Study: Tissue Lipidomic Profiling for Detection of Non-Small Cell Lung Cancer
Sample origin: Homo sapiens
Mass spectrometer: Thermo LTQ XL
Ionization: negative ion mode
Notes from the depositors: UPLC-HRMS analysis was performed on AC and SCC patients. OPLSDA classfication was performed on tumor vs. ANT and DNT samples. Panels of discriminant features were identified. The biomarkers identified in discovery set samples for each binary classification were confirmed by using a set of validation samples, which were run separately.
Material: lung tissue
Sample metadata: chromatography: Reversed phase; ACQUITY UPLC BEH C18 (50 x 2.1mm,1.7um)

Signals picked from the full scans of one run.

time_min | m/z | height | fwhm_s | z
12.53 | 197.009 | 2.7e4 | 18 | -
12.53 | 283.191 | 2.7e4 | 6 | -
12.55 | 778.464 | 1.8e5 | 12 | -
12.55 | 803.564 | 6.0e4 | 16 | -
12.55 | 870.615 | 6.0e4 | 18 | -
12.57 | 857.605 | 1.6e5 | 56 | 1
12.57 | 671.465 | 3.3e4 | 12 | -
12.57 | 725.531 | 3.1e4 | 15 | -
12.59 | 1184.299 | 3.4e5 | 16 | 1
12.59 | 857.589 | 2.3e5 | 28 | 1
12.59 | 857.541 | 4.9e4 | 11 | -
12.59 | 973.644 | 4.3e4 | 23 | -
12.59 | 230.031 | 3.1e4 | 8 | -
12.59 | 183.065 | 3.0e4 | 9 | -
12.61 | 857.565 | 1.1e5 | 24 | 1
12.61 | 901.701 | 8.5e4 | 18 | -
12.61 | 180.972 | 6.3e4 | 68 | -
12.61 | 960.026 | 5.6e4 | 15 | -
12.61 | 850.644 | 3.2e4 | 8 | -
12.61 | 221.030 | 2.9e4 | 14 | -
12.63 | 1184.800 | 1.8e5 | 17 | -
12.63 | 199.096 | 5.0e4 | 54 | -
12.63 | 844.661 | 4.0e4 | 6 | -
12.63 | 283.263 | 3.2e4 | 9 | -
12.63 | 167.034 | 2.9e4 | 8 | -
12.63 | 215.993 | 2.7e4 | 7 | -
12.65 | 1183.296 | 3.3e5 | 17 | 2
12.65 | 705.562 | 1.5e5 | 26 | -
12.65 | 190.013 | 1.1e5 | 249 | -
12.65 | 727.626 | 5.3e4 | 22 | -
12.65 | 762.530 | 4.0e4 | 13 | -
12.65 | 239.059 | 4.0e4 | 23 | -
12.65 | 150.990 | 3.4e4 | 33 | -
12.65 | 159.001 | 3.4e4 | 20 | -
12.65 | 209.117 | 2.7e4 | 14 | -
12.67 | 925.661 | 4.2e5 | 42 | 1
12.67 | 861.687 | 2.5e5 | 28 | 1
12.67 | 214.420 | 1.1e5 | 28 | -
12.67 | 799.659 | 1.0e5 | 21 | -
12.67 | 214.671 | 5.7e4 | 29 | -
